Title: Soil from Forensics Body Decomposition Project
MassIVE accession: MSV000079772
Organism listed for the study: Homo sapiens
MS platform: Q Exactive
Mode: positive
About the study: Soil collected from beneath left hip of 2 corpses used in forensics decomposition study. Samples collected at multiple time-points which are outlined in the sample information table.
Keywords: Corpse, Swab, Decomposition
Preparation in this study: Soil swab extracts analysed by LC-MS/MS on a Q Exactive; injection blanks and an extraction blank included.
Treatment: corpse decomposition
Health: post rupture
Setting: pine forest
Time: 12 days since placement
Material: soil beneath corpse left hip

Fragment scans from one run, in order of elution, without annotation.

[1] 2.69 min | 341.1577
80.9492 | 3%;
105.0348 | 9%;
119.0503 | 3%;
122.0046 | 2%;
163.0774 | 10%;
311.1499 | 8%;
341.1567 | 100%

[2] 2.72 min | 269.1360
95.0864 | 1%;
105.0347 | 1%;
149.0977 | 1%;
186.2215 | 5%;
213.1145 | 1%;
227.0597 | 2%;
228.0662 | 1%;
245.0691 | 5%;
246.0768 | 3%;
251.0420 | 1%;
263.0845 | 2%;
264.0842 | 2%;
269.1355 | 100%

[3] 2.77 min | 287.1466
90.9781 | 26%;
97.0298 | 11%;
98.9768 | 10%;
116.9875 | 9%;
124.0885 | 9%;
137.0596 | 100%;
138.0639 | 5%;
165.1156 | 8%;
166.0997 | 10%;
219.0205 | 7%;
220.9382 | 10%;
227.0625 | 9%;
237.0304 | 5%;
245.0696 | 22%;
246.0757 | 7%;
263.0797 | 15%;
269.1356 | 32%;
277.0429 | 13%;
287.1464 | 57%

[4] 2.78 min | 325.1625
95.0868 | 4%;
117.0922 | 6%;
133.0666 | 22%;
245.0709 | 7%;
249.0919 | 4%;
261.0417 | 100%;
262.0469 | 8%;
263.0476 | 4%;
263.0847 | 5%;
285.0630 | 4%;
325.1671 | 74%

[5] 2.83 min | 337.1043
81.0712 | 1%;
85.0245 | 1%;
85.0299 | 4%;
97.0297 | 2%;
99.0458 | 1%;
130.8639 | 1%;
137.0606 | 2%;
149.0612 | 1%;
149.0710 | 6%;
149.0975 | 1%;
161.0980 | 1%;
165.0555 | 1%;
177.0073 | 1%;
183.0438 | 2%;
186.0345 | 1%;
198.9420 | 1%;
253.1463 | 1%;
256.9187 | 1%;
283.0889 | 2%;
296.1548 | 4%;
337.1038 | 100%

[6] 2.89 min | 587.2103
102.0943 | 3%;
140.0698 | 18%;
183.0643 | 6%;
192.1961 | 4%;
233.0444 | 8%;
379.1196 | 7%;
393.1149 | 62%;
427.1420 | 16%;
587.2110 | 100%

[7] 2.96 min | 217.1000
88.0768 | 4%;
131.0867 | 5%;
154.9430 | 4%;
157.0261 | 17%;
159.0823 | 8%;
172.1356 | 8%;
172.9534 | 20%;
174.0701 | 12%;
175.0769 | 4%;
176.9354 | 8%;
189.0909 | 29%;
190.9661 | 7%;
193.9495 | 4%;
194.9433 | 100%;
195.9456 | 12%;
198.1881 | 8%;
200.2028 | 6%;
201.0941 | 11%;
212.9529 | 19%

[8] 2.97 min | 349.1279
82.9465 | 2%;
90.9771 | 14%;
91.0553 | 2%;
173.0693 | 14%;
256.0097 | 2%;
282.9078 | 3%;
349.1268 | 100%

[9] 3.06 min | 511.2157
140.0699 | 3%;
345.1152 | 46%;
346.1184 | 8%;
511.2144 | 100%

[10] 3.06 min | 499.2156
140.0684 | 10%;
331.0994 | 50%;
332.1074 | 8%;
499.2147 | 100%

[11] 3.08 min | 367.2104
90.9777 | 8%;
93.0706 | 2%;
119.0868 | 3%;
135.0812 | 3%;
140.0698 | 6%;
141.1099 | 3%;
151.0876 | 4%;
311.0860 | 3%;
349.2012 | 7%;
367.2093 | 100%

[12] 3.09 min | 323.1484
83.9067 | 1%;
84.0818 | 1%;
85.0058 | 1%;
95.0869 | 1%;
107.0870 | 1%;
109.0658 | 1%;
133.0661 | 1%;
224.9418 | 1%;
256.9095 | 1%;
260.9399 | 1%;
278.9462 | 1%;
289.1819 | 1%;
305.1822 | 1%;
306.2079 | 2%;
323.1464 | 100%

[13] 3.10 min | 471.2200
86.0977 | 4%;
112.1321 | 3%;
140.0699 | 71%;
317.0838 | 34%;
413.4570 | 3%;
471.2198 | 100%

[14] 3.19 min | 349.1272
80.8956 | 3%;
81.0710 | 4%;
82.9447 | 2%;
90.9780 | 16%;
95.0868 | 11%;
109.1029 | 4%;
111.9754 | 3%;
116.8555 | 3%;
135.0823 | 3%;
157.8138 | 3%;
173.0710 | 5%;
289.1850 | 3%;
321.0673 | 5%;
349.1264 | 100%

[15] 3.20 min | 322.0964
224.9401 | 6%;
237.0816 | 5%;
241.0775 | 4%;
253.0777 | 6%;
255.0900 | 34%;
259.0898 | 26%;
271.0884 | 4%;
273.1057 | 14%;
277.0972 | 24%;
281.0694 | 42%;
299.0802 | 100%;
300.0880 | 15%;
317.0905 | 86%;
318.1000 | 16%

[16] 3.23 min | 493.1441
127.0728 | 100%;
139.0726 | 96%;
140.0703 | 8%;
310.1081 | 33%;
311.1159 | 6%

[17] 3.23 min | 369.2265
123.0925 | 2%;
124.0870 | 33%;
124.1684 | 2%;
133.0771 | 2%;
151.0865 | 36%;
152.0912 | 4%;
271.0419 | 2%;
369.2250 | 100%

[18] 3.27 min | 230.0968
84.9610 | 2%;
106.0876 | 1%;
124.0881 | 1%;
148.0869 | 3%;
189.1161 | 2%;
190.0991 | 1%;
192.9135 | 2%;
210.9222 | 1%;
213.1133 | 1%;
230.0963 | 100%

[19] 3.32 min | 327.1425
81.0709 | 4%;
83.0868 | 4%;
93.0712 | 4%;
95.0871 | 15%;
116.1086 | 10%;
125.0975 | 4%;
130.1227 | 100%;
142.1237 | 7%;
151.0879 | 7%;
184.1357 | 11%;
291.1996 | 8%;
293.2162 | 9%;
310.2424 | 9%;
318.8992 | 4%;
327.1425 | 47%

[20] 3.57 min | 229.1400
81.0713 | 7%;
83.0869 | 6%;
84.9610 | 8%;
93.0712 | 5%;
95.0870 | 8%;
109.1015 | 100%;
110.1050 | 11%;
116.1447 | 5%;
119.0872 | 13%;
124.0883 | 6%;
127.0340 | 9%;
137.0977 | 6%;
148.0889 | 14%;
155.1071 | 12%;
173.1172 | 32%;
186.1075 | 4%;
189.1161 | 8%;
192.9132 | 6%

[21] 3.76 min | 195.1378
79.0548 | 30%;
81.0341 | 12%;
81.0705 | 100%;
83.0498 | 11%;
83.0861 | 17%;
89.0603 | 11%;
91.0547 | 32%;
93.0703 | 67%;
95.0860 | 40%;
97.0652 | 15%;
105.0702 | 9%;
107.0858 | 35%;
109.1014 | 10%;
113.9640 | 19%;
117.0701 | 20%;
121.0651 | 9%;
121.1013 | 17%;
131.0856 | 18%;
131.9742 | 10%;
133.1012 | 51%;
135.0441 | 52%;
135.1169 | 52%;
136.0475 | 14%;
149.1324 | 41%;
151.1116 | 9%;
159.1167 | 35%;
177.1273 | 21%;
195.1408 | 51%

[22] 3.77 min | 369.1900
124.0870 | 34%;
150.0794 | 12%;
199.0658 | 5%;
213.0799 | 10%;
229.0744 | 59%;
230.0813 | 6%;
231.0910 | 4%;
241.1108 | 18%;
247.0894 | 28%;
251.0996 | 15%;
255.0944 | 7%;
259.1261 | 12%;
269.1057 | 100%;
270.1088 | 18%;
287.1163 | 31%;
288.1250 | 6%;
333.1727 | 51%;
334.1773 | 14%;
351.1837 | 81%;
352.1872 | 18%

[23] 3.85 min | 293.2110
79.0548 | 41%;
81.0705 | 80%;
83.0861 | 34%;
85.0654 | 33%;
91.0556 | 35%;
93.0704 | 72%;
95.0497 | 34%;
95.0860 | 62%;
97.1017 | 31%;
105.0701 | 44%;
107.0870 | 62%;
109.1015 | 56%;
119.0858 | 36%;
121.1013 | 46%;
123.0807 | 37%;
125.0978 | 32%;
133.1013 | 49%;
135.1169 | 36%;
137.0962 | 47%;
145.1012 | 26%;
147.1166 | 35%;
149.0961 | 30%;
149.1327 | 26%;
151.1136 | 54%;
165.1276 | 30%;
275.2000 | 100%;
276.2048 | 38%;
277.2160 | 80%

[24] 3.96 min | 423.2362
80.9496 | 2%;
90.9779 | 4%;
114.9055 | 2%;
123.0810 | 2%;
140.0695 | 2%;
220.9383 | 8%;
295.1556 | 2%;
383.1837 | 3%;
407.2463 | 2%;
423.2351 | 100%

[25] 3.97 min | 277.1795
80.9492 | 13%;
81.0705 | 15%;
93.0703 | 16%;
95.0861 | 17%;
97.0652 | 18%;
107.0860 | 12%;
109.0651 | 32%;
109.1027 | 9%;
111.0820 | 10%;
121.1013 | 47%;
123.0806 | 63%;
131.0856 | 14%;
133.1029 | 9%;
135.1186 | 12%;
139.1120 | 15%;
147.1188 | 9%;
149.0253 | 22%;
149.0963 | 11%;
149.1326 | 11%;
157.1034 | 9%;
161.1348 | 10%;
167.1067 | 11%;
173.1324 | 15%;
213.1637 | 36%;
213.9231 | 14%;
231.1742 | 100%;
232.1774 | 23%;
259.1705 | 10%

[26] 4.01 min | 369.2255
79.0554 | 5%;
81.0712 | 12%;
83.0866 | 4%;
93.0712 | 5%;
95.0869 | 10%;
107.0866 | 5%;
109.1027 | 11%;
121.1025 | 4%;
124.0886 | 59%;
135.1179 | 5%;
151.0882 | 14%;
179.1064 | 4%;
195.1020 | 9%;
209.1148 | 63%;
210.1211 | 9%;
251.1300 | 10%;
263.1272 | 4%;
277.2208 | 13%;
281.1357 | 100%;
282.1434 | 15%;
293.2128 | 8%;
323.1880 | 4%;
335.2256 | 9%;
351.2187 | 5%;
351.2574 | 8%;
369.2262 | 83%

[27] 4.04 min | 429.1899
119.0872 | 22%;
133.0649 | 100%;
134.0699 | 13%;
135.0804 | 7%

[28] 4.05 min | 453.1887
119.0865 | 1%;
140.0683 | 7%;
301.1455 | 3%;
319.1188 | 3%;
413.2665 | 24%;
414.2767 | 3%;
453.1874 | 100%

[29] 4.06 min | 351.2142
81.0714 | 1%;
90.9781 | 1%;
93.0713 | 1%;
95.0868 | 1%;
107.0869 | 1%;
109.1025 | 1%;
119.0867 | 1%;
121.1028 | 1%;
123.1182 | 1%;
124.0879 | 1%;
148.0880 | 1%;
195.0992 | 2%;
230.1400 | 5%;
251.1292 | 2%;
287.2051 | 1%;
317.2173 | 1%;
333.2101 | 1%;
351.2140 | 100%

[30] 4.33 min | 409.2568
133.0663 | 1%;
299.1515 | 1%;
391.2494 | 1%;
409.2562 | 100%

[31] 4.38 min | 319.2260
81.0712 | 11%;
93.0714 | 10%;
95.0860 | 12%;
105.0700 | 13%;
107.0860 | 14%;
109.1015 | 29%;
119.0871 | 10%;
121.1026 | 11%;
123.1170 | 26%;
133.1028 | 22%;
135.1184 | 10%;
147.1168 | 20%;
149.0965 | 12%;
151.1117 | 28%;
159.1191 | 14%;
163.1136 | 11%;
173.1347 | 13%;
193.1251 | 17%;
199.1510 | 11%;
245.2302 | 10%;
255.2102 | 59%;
256.2141 | 17%;
256.2675 | 23%;
273.1918 | 9%;
273.2209 | 100%;
274.2284 | 21%;
301.2156 | 40%;
302.2247 | 10%

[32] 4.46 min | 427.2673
119.0872 | 31%;
133.0648 | 100%;
140.0697 | 7%;
156.0413 | 6%;
169.0497 | 23%;
269.1369 | 5%;
311.1465 | 25%;
325.1621 | 28%;
326.1712 | 7%;
427.2662 | 48%

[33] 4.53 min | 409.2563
95.0870 | 1%;
269.1363 | 1%;
295.1568 | 1%;
309.1728 | 1%;
351.1669 | 1%;
409.2558 | 100%

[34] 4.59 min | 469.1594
81.0715 | 32%;
83.0868 | 21%;
93.0712 | 50%;
95.0870 | 50%;
104.9852 | 24%;
105.0714 | 36%;
107.0865 | 35%;
119.0870 | 47%;
121.1027 | 23%;
140.0704 | 100%;
145.1028 | 22%;
147.1186 | 33%;
169.8255 | 25%;
269.1120 | 37%;
351.1901 | 36%;
369.2005 | 30%;
401.3462 | 32%

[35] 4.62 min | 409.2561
269.1357 | 3%;
295.1511 | 1%;
309.1671 | 1%;
409.2558 | 100%

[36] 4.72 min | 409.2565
80.9492 | 57%;
81.0711 | 28%;
95.0867 | 32%;
137.0705 | 71%;
269.1096 | 30%;
269.1401 | 100%;
309.1734 | 30%;
333.1790 | 31%;
351.1838 | 46%;
369.2050 | 64%

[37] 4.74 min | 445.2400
119.0871 | 5%;
133.0649 | 7%;
283.1515 | 16%;
295.1512 | 13%;
331.1310 | 7%;
391.2535 | 6%;
409.2558 | 100%;
410.2592 | 20%;
411.2701 | 5%;
445.2334 | 36%

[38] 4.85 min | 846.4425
107.0858 | 5%;
119.0858 | 100%;
120.0890 | 10%;
135.0805 | 30%;
281.1382 | 6%;
415.2112 | 19%;
416.2149 | 5%

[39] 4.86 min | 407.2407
81.0704 | 2%;
83.0863 | 1%;
93.0712 | 1%;
95.0869 | 1%;
107.0871 | 1%;
109.1028 | 1%;
119.0868 | 1%;
121.1012 | 2%;
130.1591 | 2%;
149.1325 | 2%;
245.0516 | 1%;
333.2070 | 1%;
349.1522 | 1%;
349.2024 | 1%;
367.1625 | 2%;
407.2399 | 100%

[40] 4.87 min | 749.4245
335.2189 | 22%;
336.2220 | 5%;
437.1932 | 100%;
438.1964 | 27%

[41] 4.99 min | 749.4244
335.2187 | 26%;
336.2216 | 5%;
337.1049 | 7%;
337.2339 | 12%;
437.1931 | 100%;
438.1960 | 22%

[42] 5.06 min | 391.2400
149.0233 | 48%;
150.0266 | 4%;
167.0338 | 6%;
345.1317 | 2%;
391.2452 | 100%

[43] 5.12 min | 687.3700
353.1712 | 5%;
355.1862 | 7%;
395.2768 | 100%;
396.2804 | 27%

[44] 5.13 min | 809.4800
140.0696 | 6%;
395.2769 | 39%;
396.2877 | 7%;
437.1379 | 5%;
437.1931 | 100%;
438.1980 | 34%

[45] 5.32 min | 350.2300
147.0823 | 8%;
203.1430 | 100%;
204.1463 | 18%;
287.2003 | 37%;
288.2036 | 9%;
350.2346 | 5%

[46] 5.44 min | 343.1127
105.0021 | 5%;
253.0856 | 4%;
326.1121 | 100%;
327.1148 | 32%;
328.1303 | 9%;
343.1131 | 32%

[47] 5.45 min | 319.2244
275.0883 | 6%;
289.1040 | 4%;
304.1276 | 78%;
319.2241 | 100%

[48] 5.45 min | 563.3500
111.0442 | 4%;
119.0857 | 25%;
133.0647 | 100%;
134.0680 | 7%;
279.1223 | 14%;
319.2239 | 11%;
375.2498 | 6%;
413.1953 | 8%;
563.3545 | 46%

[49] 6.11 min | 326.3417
95.0868 | 5%;
106.0667 | 6%;
123.0935 | 6%;
151.0865 | 100%;
152.0900 | 8%;
186.2242 | 6%;
284.2991 | 5%;
326.3459 | 76%

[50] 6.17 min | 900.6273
91.0578 | 9%;
147.1199 | 22%;
197.0118 | 7%;
213.0061 | 15%;
214.9858 | 14%;
217.2012 | 6%;
229.0012 | 42%;
230.0013 | 8%;
233.0002 | 7%;
240.9876 | 7%;
247.0160 | 9%;
254.9629 | 12%;
255.0028 | 7%;
267.0902 | 8%;
281.1103 | 13%;
283.0891 | 7%;
299.0832 | 6%;
307.2163 | 5%;
325.0764 | 12%;
339.0994 | 8%;
409.1699 | 8%;
433.2977 | 100%;
434.2997 | 35%;
493.2741 | 7%;
495.2884 | 5%;
509.2956 | 10%;
577.4069 | 6%;
579.3743 | 12%

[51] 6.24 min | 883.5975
91.0581 | 17%;
147.1199 | 36%;
197.0147 | 13%;
213.0095 | 19%;
214.9855 | 24%;
229.0016 | 66%;
230.0052 | 10%;
233.0000 | 10%;
240.9874 | 13%;
247.0123 | 15%;
254.9666 | 17%;
254.9988 | 14%;
256.9819 | 11%;
267.0900 | 14%;
268.9826 | 9%;
274.9929 | 9%;
281.1053 | 16%;
283.0891 | 11%;
325.0771 | 14%;
339.0987 | 9%;
409.1795 | 12%;
423.1964 | 9%;
433.2985 | 100%;
434.2995 | 45%;
493.2739 | 11%;
509.3062 | 10%;
579.3763 | 14%;
580.3851 | 10%
